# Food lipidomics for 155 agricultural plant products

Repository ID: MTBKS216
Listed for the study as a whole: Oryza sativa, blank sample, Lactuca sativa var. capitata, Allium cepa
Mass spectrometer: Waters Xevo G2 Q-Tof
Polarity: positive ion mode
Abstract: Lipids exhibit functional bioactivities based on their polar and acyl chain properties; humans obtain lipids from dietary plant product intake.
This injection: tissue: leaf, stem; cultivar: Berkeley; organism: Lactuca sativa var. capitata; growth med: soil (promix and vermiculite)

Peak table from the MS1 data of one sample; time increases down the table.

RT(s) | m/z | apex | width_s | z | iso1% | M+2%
626 | 188.959 | 1.0e3 | 7 | - | - | -
626 | 893.537 | 6.7e2 | 5 | - | - | -
626 | 688.475 | 3.0e2 | 2 | - | - | -
626 | 960.866 | 5.9e2 | 4 | - | - | -
626 | 167.039 | 4.1e2 | 2 | - | - | -
627 | 928.873 | 5.0e2 | 2 | - | - | -
627 | 688.484 | 3.2e2 | 5 | - | - | -
627 | 409.389 | 3.0e2 | 2 | - | - | -
627 | 872.570 | 9.7e2 | 3 | - | - | -
627 | 871.540 | 3.5e2 | 3 | - | - | -
627 | 961.910 | 3.3e2 | 2 | - | - | -
627 | 535.435 | 3.7e2 | 2 | - | - | -
627 | 756.555 | 3.8e2 | 2 | - | - | -
628 | 927.846 | 4.1e2 | 4 | - | - | -
628 | 893.552 | 3.4e2 | 2 | - | - | -
628 | 977.715 | 3.3e2 | 2 | - | - | -
628 | 183.146 | 6.8e2 | 2 | - | - | -
628 | 892.529 | 5.9e2 | 1 | - | - | -
628 | 392.281 | 5.2e2 | 2 | - | - | -
628 | 690.503 | 8.5e2 | 3 | - | - | -
628 | 129.104 | 3.3e2 | 5 | - | - | -
629 | 872.581 | 9.6e2 | 3 | - | - | -
629 | 171.149 | 4.5e2 | 8 | - | - | -
630 | 693.449 | 3.6e2 | 1 | - | - | -
630 | 147.932 | 1.2e3 | 4 | - | - | -
630 | 714.525 | 6.4e2 | 3 | - | - | -
630 | 871.574 | 1.2e3 | 4 | - | - | -
630 | 575.512 | 3.3e2 | 2 | - | - | -
630 | 697.468 | 3.0e2 | 1 | - | - | -
631 | 149.932 | 1.3e3 | 13 | - | - | -
631 | 758.569 | 3.4e2 | 1 | 1 | 52 | -
631 | 170.128 | 1.1e3 | 10 | - | - | -
631 | 873.584 | 4.3e2 | 2 | - | - | -
631 | 183.149 | 4.1e2 | 3 | - | - | -
632 | 871.539 | 9.6e2 | 1 | - | - | -
632 | 690.510 | 8.1e2 | 4 | - | - | -
632 | 169.134 | 5.8e2 | 2 | - | - | -
632 | 894.537 | 4.1e2 | 2 | - | - | -
632 | 198.160 | 3.7e2 | 1 | - | - | -
632 | 714.516 | 6.1e2 | 2 | - | - | -
632 | 712.465 | 5.7e2 | 2 | - | - | -
632 | 893.558 | 4.0e2 | 2 | - | - | -
633 | 872.565 | 7.0e2 | 7 | - | - | -
633 | 760.566 | 5.0e2 | 2 | - | - | -
633 | 279.162 | 3.8e2 | 2 | - | - | -
633 | 689.488 | 3.2e2 | 1 | - | - | -
633 | 712.493 | 6.1e2 | 2 | - | - | -
633 | 241.203 | 2.9e2 | 2 | - | - | -
634 | 871.572 | 9.6e2 | 2 | - | - | -
634 | 691.524 | 5.1e2 | 2 | - | - | -
634 | 714.509 | 8.5e2 | 4 | 1 | 44 | -
634 | 536.442 | 6.2e2 | 2 | - | - | -
634 | 892.535 | 4.3e2 | 2 | - | - | -
634 | 129.102 | 3.7e2 | 6 | - | - | -
634 | 279.091 | 3.1e2 | 2 | - | - | -
634 | 391.280 | 1.4e3 | 5 | - | - | -
634 | 872.596 | 5.6e2 | 3 | - | - | -
634 | 155.118 | 3.1e2 | 3 | - | - | -
635 | 169.131 | 5.5e2 | 1 | - | - | -
635 | 1220.040 | 3.4e2 | 3 | - | - | -
635 | 392.291 | 5.4e2 | 4 | - | - | -
635 | 207.158 | 3.6e2 | 1 | - | - | -
635 | 871.514 | 3.4e2 | 2 | - | - | -
635 | 691.510 | 3.3e2 | 3 | - | - | -
636 | 893.540 | 5.6e2 | 3 | - | - | -
636 | 712.510 | 5.0e2 | 2 | - | - | -
636 | 190.958 | 9.2e2 | 19 | - | - | -
636 | 392.284 | 5.6e2 | 2 | - | - | -
637 | 1125.063 | 3.4e2 | 4 | 1 | 63 | -
637 | 1004.914 | 4.7e2 | 2 | - | - | -
637 | 139.122 | 3.7e2 | 4 | - | - | -
637 | 149.024 | 8.3e2 | 9 | - | - | -
637 | 241.200 | 3.9e2 | 4 | - | - | -
637 | 171.147 | 3.5e2 | 3 | - | - | -
638 | 697.478 | 4.1e2 | 1 | - | - | -
638 | 914.898 | 3.0e2 | 4 | - | - | -
638 | 871.584 | 8.7e2 | 4 | 1 | 81 | -
638 | 169.135 | 6.5e2 | 8 | - | - | -
638 | 125.104 | 5.4e2 | 1 | - | - | -
638 | 782.570 | 2.9e2 | 2 | - | - | -
639 | 913.871 | 7.9e2 | 2 | - | - | -
639 | 149.020 | 6.1e2 | 1 | - | - | -
639 | 198.155 | 5.2e2 | 1 | - | - | -
639 | 873.556 | 3.9e2 | 2 | - | - | -
639 | 892.516 | 3.4e2 | 3 | - | - | -
639 | 871.555 | 1.1e3 | 2 | - | - | -
639 | 893.543 | 6.2e2 | 2 | - | - | -
639 | 690.499 | 8.9e2 | 9 | - | - | -
639 | 536.439 | 5.6e2 | 2 | - | - | -
639 | 155.116 | 4.8e2 | 2 | - | - | -
639 | 695.464 | 4.0e2 | 2 | - | - | -
639 | 171.154 | 3.4e2 | 2 | - | - | -
640 | 199.174 | 4.3e2 | 2 | - | - | -
640 | 279.152 | 4.1e2 | 1 | - | - | -
640 | 1215.940 | 3.4e2 | 2 | - | - | -
640 | 151.124 | 3.2e2 | 7 | - | - | -
640 | 427.369 | 3.5e2 | 5 | - | - | -
640 | 712.484 | 7.3e2 | 1 | - | - | -
640 | 893.531 | 6.6e2 | 5 | - | - | -
641 | 1128.025 | 3.9e2 | 1 | - | - | -
641 | 409.389 | 4.1e2 | 3 | - | - | -
641 | 714.505 | 8.5e2 | 7 | 1 | 50 | -
642 | 871.576 | 1.2e3 | 4 | - | - | -
642 | 712.489 | 5.7e2 | 3 | - | - | -
642 | 207.159 | 4.8e2 | 4 | - | - | -
642 | 199.171 | 3.0e2 | 2 | - | - | -
643 | 536.430 | 5.3e2 | 2 | - | - | -
643 | 167.038 | 4.1e2 | 2 | - | - | -
643 | 409.382 | 4.3e2 | 2 | - | - | -
643 | 171.148 | 4.0e2 | 5 | - | - | -
643 | 170.130 | 1.2e3 | 14 | - | - | -
643 | 1217.943 | 6.2e2 | 7 | - | - | -
643 | 894.540 | 4.9e2 | 8 | - | - | -
643 | 171.141 | 3.6e2 | 3 | - | - | -
643 | 765.513 | 3.0e2 | 3 | - | - | -
644 | 1216.958 | 6.1e2 | 3 | - | - | -
644 | 183.154 | 3.5e2 | 2 | - | - | -
644 | 188.958 | 7.1e2 | 2 | - | - | -
644 | 893.547 | 6.4e2 | 5 | - | - | -
644 | 872.581 | 5.8e2 | 3 | - | - | -
644 | 690.510 | 1.0e3 | 7 | - | - | -
644 | 429.374 | 5.0e2 | 7 | - | - | -
644 | 129.100 | 3.0e2 | 3 | - | - | -
645 | 149.028 | 6.1e2 | 2 | - | - | -
645 | 575.503 | 3.7e2 | 2 | - | - | -
645 | 893.533 | 7.6e2 | 4 | - | - | -
645 | 712.494 | 6.0e2 | 2 | - | - | -
645 | 782.571 | 3.6e2 | 3 | - | - | -
645 | 871.560 | 8.4e2 | 4 | - | - | -
645 | 979.877 | 6.9e2 | 2 | - | - | -
645 | 279.158 | 4.5e2 | 3 | - | - | -
646 | 871.578 | 1.1e3 | 2 | - | - | -
646 | 1218.950 | 4.2e2 | 3 | - | - | -
646 | 207.156 | 3.0e2 | 3 | - | - | -
646 | 391.285 | 1.3e3 | 4 | - | - | -
646 | 714.498 | 5.9e2 | 3 | - | - | -
646 | 758.574 | 4.2e2 | 2 | - | - | -
646 | 409.390 | 3.3e2 | 1 | - | - | -
647 | 1127.081 | 1.3e3 | 2 | - | - | -
647 | 149.023 | 6.1e2 | 2 | - | - | -
647 | 872.602 | 5.4e2 | 2 | 1 | 46 | -
647 | 712.512 | 3.2e2 | 2 | - | - | -
648 | 719.476 | 6.8e2 | 2 | - | - | -
648 | 128.103 | 4.8e2 | 2 | - | - | -
648 | 151.123 | 4.1e2 | 2 | - | - | -
648 | 125.107 | 3.8e2 | 1 | - | - | -
648 | 1216.911 | 3.6e2 | 3 | - | - | -
648 | 392.292 | 5.2e2 | 5 | - | - | -
648 | 696.440 | 3.0e2 | 1 | - | - | -
648 | 873.576 | 3.1e2 | 4 | - | - | -
648 | 872.560 | 4.8e2 | 4 | - | - | -
648 | 279.165 | 3.9e2 | 2 | - | - | -
649 | 147.932 | 1.3e3 | 5 | - | - | -
649 | 1234.101 | 1.1e3 | 6 | 1 | 59 | -
649 | 183.144 | 3.5e2 | 3 | - | - | -
649 | 1275.143 | 3.2e2 | 3 | - | - | -
649 | 536.436 | 7.3e2 | 7 | - | - | -
649 | 695.463 | 4.7e2 | 5 | - | - | -
649 | 125.106 | 3.8e2 | 2 | - | - | -
649 | 758.576 | 4.8e2 | 3 | - | - | -
649 | 575.504 | 4.2e2 | 2 | - | - | -
650 | 1233.094 | 1.3e3 | 4 | - | - | -
650 | 1274.106 | 3.3e2 | 3 | - | - | -
650 | 409.388 | 4.4e2 | 2 | - | - | -
650 | 713.503 | 2.9e2 | 2 | - | - | -
650 | 871.572 | 1.1e3 | 7 | - | - | -
650 | 188.961 | 1.0e3 | 7 | - | - | -
650 | 171.149 | 4.5e2 | 4 | - | - | -
650 | 151.123 | 4.4e2 | 2 | - | - | -
650 | 167.032 | 6.9e2 | 1 | - | - | -
650 | 1234.073 | 6.1e2 | 4 | - | - | -
650 | 1045.962 | 4.4e2 | 1 | - | - | -
651 | 137.112 | 3.2e2 | 2 | - | - | -
651 | 427.371 | 6.2e2 | 2 | - | - | -
651 | 409.382 | 4.6e2 | 3 | - | - | -
651 | 713.492 | 4.4e2 | 4 | - | - | -
651 | 712.475 | 3.5e2 | 2 | - | - | -
651 | 688.493 | 4.4e2 | 5 | - | - | -
651 | 1044.986 | 3.0e2 | 2 | - | - | -
652 | 872.596 | 5.0e2 | 2 | - | - | -
652 | 712.507 | 4.3e2 | 2 | - | - | -
652 | 167.033 | 3.4e2 | 2 | - | - | -
653 | 279.158 | 7.2e2 | 3 | - | - | -
653 | 1234.119 | 4.4e2 | 4 | - | - | -
653 | 190.955 | 6.9e2 | 3 | - | - | -
653 | 169.136 | 5.6e2 | 3 | - | - | -
653 | 392.290 | 4.3e2 | 5 | - | - | -
653 | 139.121 | 4.4e2 | 3 | - | - | -
653 | 167.036 | 4.2e2 | 4 | - | - | -
654 | 714.509 | 8.7e2 | 4 | - | - | -
654 | 392.282 | 7.3e2 | 1 | - | - | -
654 | 1235.108 | 3.7e2 | 1 | - | - | -
654 | 199.170 | 3.5e2 | 3 | - | - | -
654 | 170.129 | 1.3e3 | 7 | - | - | -
654 | 207.162 | 3.8e2 | 2 | - | - | -
654 | 713.507 | 3.1e2 | 3 | - | - | -
655 | 183.149 | 3.4e2 | 2 | - | - | -
655 | 758.568 | 5.4e2 | 5 | - | - | -
655 | 690.478 | 3.9e2 | 2 | - | - | -
655 | 1233.112 | 3.4e2 | 3 | - | - | -
656 | 188.957 | 8.6e2 | 8 | - | - | -
656 | 688.485 | 4.1e2 | 1 | - | - | -
656 | 149.024 | 6.5e2 | 10 | - | - | -
656 | 712.489 | 4.0e2 | 3 | - | - | -
656 | 782.561 | 3.8e2 | 3 | - | - | -
656 | 871.615 | 3.5e2 | 3 | - | - | -
656 | 691.502 | 4.1e2 | 2 | - | - | -
656 | 575.504 | 3.3e2 | 5 | - | - | -
656 | 169.137 | 5.4e2 | 1 | - | - | -
656 | 712.502 | 5.0e2 | 3 | - | - | -
656 | 715.515 | 3.6e2 | 2 | - | - | -
657 | 894.548 | 5.2e2 | 4 | - | - | -
657 | 139.045 | 5.4e2 | 2 | - | - | -
657 | 872.583 | 5.3e2 | 3 | - | - | -
657 | 157.087 | 3.1e2 | 1 | - | - | -
657 | 198.159 | 3.3e2 | 3 | - | - | -
658 | 871.573 | 9.0e2 | 8 | - | - | -
658 | 782.546 | 4.6e2 | 2 | - | - | -
658 | 1247.100 | 3.4e2 | 2 | - | - | -
658 | 893.561 | 6.4e2 | 2 | - | - | -
658 | 392.278 | 4.6e2 | 1 | - | - | -
658 | 691.510 | 3.8e2 | 1 | 1 | 60 | -
658 | 167.038 | 3.8e2 | 2 | - | - | -
658 | 139.125 | 3.4e2 | 4 | - | - | -
658 | 450.358 | 3.6e2 | 2 | - | - | -
659 | 536.441 | 5.6e2 | 3 | 1 | 47 | -
659 | 535.428 | 3.3e2 | 2 | - | - | -
659 | 597.495 | 4.6e2 | 2 | - | - | -
659 | 149.030 | 4.7e2 | 3 | - | - | -
660 | 714.507 | 7.2e2 | 5 | - | - | -
660 | 149.020 | 5.9e2 | 2 | - | - | -
660 | 183.154 | 5.8e2 | 1 | - | - | -
660 | 241.201 | 3.7e2 | 2 | - | - | -
660 | 756.556 | 3.2e2 | 2 | - | - | -
660 | 872.570 | 4.7e2 | 4 | - | - | -
660 | 171.149 | 4.1e2 | 3 | - | - | -
660 | 188.959 | 8.6e2 | 8 | - | - | -
660 | 780.553 | 3.6e2 | 2 | - | - | -
661 | 149.025 | 7.6e2 | 5 | - | - | -
661 | 338.339 | 4.4e2 | 1 | - | - | -
661 | 1247.061 | 3.8e2 | 2 | - | - | -
661 | 129.102 | 4.5e2 | 4 | - | - | -
661 | 758.570 | 4.9e2 | 3 | - | - | -
662 | 1248.071 | 5.8e2 | 7 | 1 | 44 | -
662 | 241.209 | 4.2e2 | 3 | - | - | -
662 | 894.537 | 3.3e2 | 5 | - | - | -
662 | 392.289 | 4.6e2 | 7 | - | - | -
662 | 690.513 | 7.4e2 | 6 | - | - | -
662 | 688.483 | 3.7e2 | 2 | - | - | -
663 | 169.135 | 6.2e2 | 2 | - | - | -
663 | 392.284 | 5.6e2 | 3 | - | - | -
663 | 893.559 | 6.1e2 | 4 | - | - | -
663 | 1247.076 | 5.4e2 | 8 | - | - | -
663 | 712.495 | 5.3e2 | 4 | - | - | -
663 | 183.147 | 3.3e2 | 2 | - | - | -
664 | 716.512 | 3.2e2 | 2 | - | - | -
664 | 872.592 | 5.3e2 | 2 | - | - | -
664 | 696.462 | 3.4e2 | 3 | - | - | -
664 | 128.108 | 3.3e2 | 2 | - | - | -
664 | 719.455 | 3.0e2 | 3 | - | - | -
665 | 167.035 | 4.3e2 | 4 | - | - | -
665 | 171.150 | 3.9e2 | 2 | - | - | -
665 | 279.160 | 3.8e2 | 3 | - | - | -
665 | 536.444 | 5.3e2 | 2 | - | - | -
665 | 151.128 | 3.1e2 | 4 | - | - | -
665 | 894.551 | 3.3e2 | 4 | - | - | -
666 | 871.548 | 6.4e2 | 2 | - | - | -
666 | 695.461 | 3.6e2 | 3 | - | - | -
666 | 713.490 | 3.3e2 | 3 | - | - | -
666 | 691.499 | 3.6e2 | 1 | - | - | -
666 | 169.133 | 1.0e3 | 5 | - | - | -
666 | 871.586 | 6.9e2 | 2 | - | - | -
666 | 129.105 | 4.4e2 | 1 | - | - | -
666 | 139.123 | 3.4e2 | 3 | - | - | -
667 | 872.579 | 6.7e2 | 2 | - | - | -
667 | 536.434 | 4.8e2 | 2 | 1 | 53 | -
667 | 183.150 | 4.0e2 | 2 | - | - | -
667 | 155.118 | 3.8e2 | 7 | - | - | -
667 | 893.510 | 3.3e2 | 2 | - | - | -
667 | 171.141 | 4.8e2 | 2 | - | - | -
667 | 697.479 | 3.4e2 | 1 | - | - | -
668 | 714.502 | 8.5e2 | 2 | - | - | -
668 | 151.120 | 4.8e2 | 3 | - | - | -
668 | 893.560 | 4.2e2 | 1 | - | - | -
668 | 391.281 | 1.3e3 | 6 | - | - | -
668 | 689.506 | 4.4e2 | 2 | - | - | -
668 | 167.033 | 4.3e2 | 2 | - | - | -
669 | 871.543 | 3.6e2 | 2 | - | - | -
669 | 536.442 | 5.0e2 | 4 | - | - | -
669 | 207.158 | 3.4e2 | 2 | - | - | -
669 | 893.547 | 5.6e2 | 2 | - | - | -
669 | 279.091 | 4.0e2 | 1 | - | - | -
669 | 241.211 | 3.2e2 | 2 | - | - | -
670 | 758.582 | 4.2e2 | 1 | - | - | -
670 | 169.137 | 5.8e2 | 1 | - | - | -
670 | 129.100 | 4.3e2 | 1 | - | - | -
670 | 894.532 | 3.9e2 | 4 | - | - | -
670 | 695.472 | 3.4e2 | 3 | 1 | 53 | -
670 | 714.489 | 6.7e2 | 2 | - | - | -
670 | 941.921 | 6.5e2 | 8 | - | - | -
670 | 171.129 | 3.0e2 | 3 | - | - | -
671 | 943.916 | 4.5e2 | 1 | - | - | -
672 | 190.958 | 1.3e3 | 4 | - | - | -
672 | 691.506 | 4.3e2 | 2 | - | - | -
672 | 207.161 | 3.9e2 | 4 | - | - | -
672 | 942.909 | 3.9e2 | 4 | - | - | -
672 | 391.286 | 1.4e3 | 19 | - | - | -
672 | 871.563 | 8.3e2 | 3 | - | - | -
672 | 169.131 | 4.8e2 | 3 | - | - | -
672 | 873.568 | 4.6e2 | 2 | - | - | -
672 | 688.474 | 4.1e2 | 1 | - | - | -
672 | 279.157 | 3.7e2 | 4 | - | - | -
672 | 188.965 | 4.5e2 | 2 | - | - | -
673 | 942.922 | 4.0e2 | 2 | - | - | -
673 | 893.548 | 4.6e2 | 2 | - | - | -
673 | 128.107 | 3.4e2 | 4 | - | - | -
673 | 129.103 | 3.0e2 | 2 | - | - | -
673 | 872.572 | 5.8e2 | 3 | - | - | -
673 | 118.088 | 4.3e2 | 2 | - | - | -
673 | 695.462 | 4.8e2 | 4 | - | - | -
673 | 167.034 | 4.8e2 | 4 | - | - | -
674 | 940.918 | 1.0e3 | 2 | - | - | -
674 | 128.112 | 3.0e2 | 2 | - | - | -
674 | 392.284 | 4.8e2 | 2 | - | - | -
674 | 941.909 | 7.1e2 | 2 | - | - | -
674 | 715.519 | 3.0e2 | 4 | - | - | -
675 | 241.203 | 4.4e2 | 2 | - | - | -
675 | 169.134 | 6.9e2 | 2 | - | - | -
675 | 1263.134 | 4.9e2 | 2 | - | - | -
675 | 691.516 | 4.6e2 | 2 | - | - | -
675 | 167.039 | 3.0e2 | 6 | - | - | -
675 | 169.131 | 6.8e2 | 2 | - | - | -
676 | 714.503 | 6.8e2 | 4 | - | - | -
676 | 171.150 | 4.1e2 | 5 | - | - | -
676 | 409.371 | 3.7e2 | 2 | - | - | -
676 | 871.575 | 8.9e2 | 4 | - | - | -
676 | 151.122 | 5.6e2 | 2 | - | - | -
677 | 183.150 | 3.6e2 | 4 | - | - | -
677 | 1261.092 | 6.6e2 | 2 | - | - | -
677 | 118.083 | 3.8e2 | 2 | - | - | -
677 | 536.429 | 4.2e2 | 2 | - | - | -
677 | 279.164 | 3.8e2 | 3 | - | - | -
677 | 719.428 | 3.2e2 | 2 | - | - | -
677 | 907.524 | 4.5e2 | 6 | - | - | -
678 | 170.131 | 1.3e3 | 3 | - | - | -
678 | 690.508 | 8.1e2 | 5 | - | - | -
678 | 872.582 | 5.6e2 | 6 | 1 | 43 | -
678 | 188.957 | 8.4e2 | 3 | - | - | -
678 | 536.436 | 5.3e2 | 3 | - | - | -
678 | 1261.114 | 5.2e2 | 3 | - | - | -
678 | 1262.140 | 4.1e2 | 2 | - | - | -
679 | 695.465 | 5.0e2 | 2 | - | - | -
679 | 392.288 | 4.5e2 | 2 | - | - | -
679 | 130.052 | 2.9e2 | 1 | - | - | -
679 | 713.499 | 3.8e2 | 2 | - | - | -
679 | 871.582 | 6.8e2 | 2 | - | - | -
679 | 756.524 | 3.4e2 | 2 | - | - | -
680 | 139.123 | 5.2e2 | 5 | - | - | -
680 | 155.119 | 3.0e2 | 5 | - | - | -
680 | 391.288 | 1.2e3 | 3 | - | - | -
680 | 1244.057 | 4.0e2 | 7 | - | - | -
680 | 169.132 | 9.6e2 | 4 | - | - | -
680 | 450.357 | 3.3e2 | 2 | - | - | -
680 | 450.350 | 5.2e2 | 1 | - | - | -
680 | 167.033 | 3.9e2 | 7 | - | - | -
681 | 871.563 | 6.0e2 | 2 | - | - | -
681 | 1245.057 | 4.1e2 | 3 | - | - | -
681 | 171.154 | 2.9e2 | 3 | - | - | -
681 | 171.141 | 5.3e2 | 2 | - | - | -
681 | 279.158 | 4.3e2 | 4 | - | - | -
681 | 1261.138 | 3.5e2 | 1 | - | - | -
681 | 690.509 | 8.9e2 | 3 | - | - | -
681 | 188.961 | 7.8e2 | 2 | - | - | -
681 | 149.018 | 4.6e2 | 2 | - | - | -
681 | 241.203 | 4.1e2 | 2 | - | - | -
681 | 536.446 | 3.5e2 | 2 | - | - | -
681 | 338.343 | 3.2e2 | 3 | - | - | -
682 | 409.381 | 4.6e2 | 3 | - | - | -
682 | 151.123 | 4.4e2 | 1 | - | - | -
682 | 872.561 | 3.1e2 | 3 | - | - | -
683 | 690.526 | 5.2e2 | 1 | - | - | -
683 | 129.101 | 4.6e2 | 3 | - | - | -
683 | 697.479 | 3.0e2 | 2 | - | - | -
683 | 892.526 | 4.2e2 | 1 | - | - | -
683 | 758.559 | 3.4e2 | 6 | - | - | -
683 | 241.208 | 3.7e2 | 3 | - | - | -
683 | 155.118 | 3.6e2 | 3 | - | - | -
683 | 171.148 | 3.2e2 | 3 | - | - | -
684 | 188.957 | 9.2e2 | 3 | - | - | -
684 | 690.488 | 3.6e2 | 2 | - | - | -
684 | 147.930 | 1.2e3 | 2 | - | - | -
684 | 139.124 | 4.3e2 | 2 | - | - | -
684 | 712.493 | 5.8e2 | 2 | - | - | -
684 | 183.151 | 3.3e2 | 4 | - | - | -
684 | 714.500 | 5.0e2 | 4 | 1 | 44 | -
684 | 920.882 | 3.8e2 | 2 | - | - | -
685 | 392.289 | 6.1e2 | 3 | - | - | -
685 | 890.896 | 4.0e2 | 3 | - | - | -
685 | 693.463 | 3.7e2 | 1 | - | - | -
685 | 391.280 | 9.7e2 | 2 | - | - | -
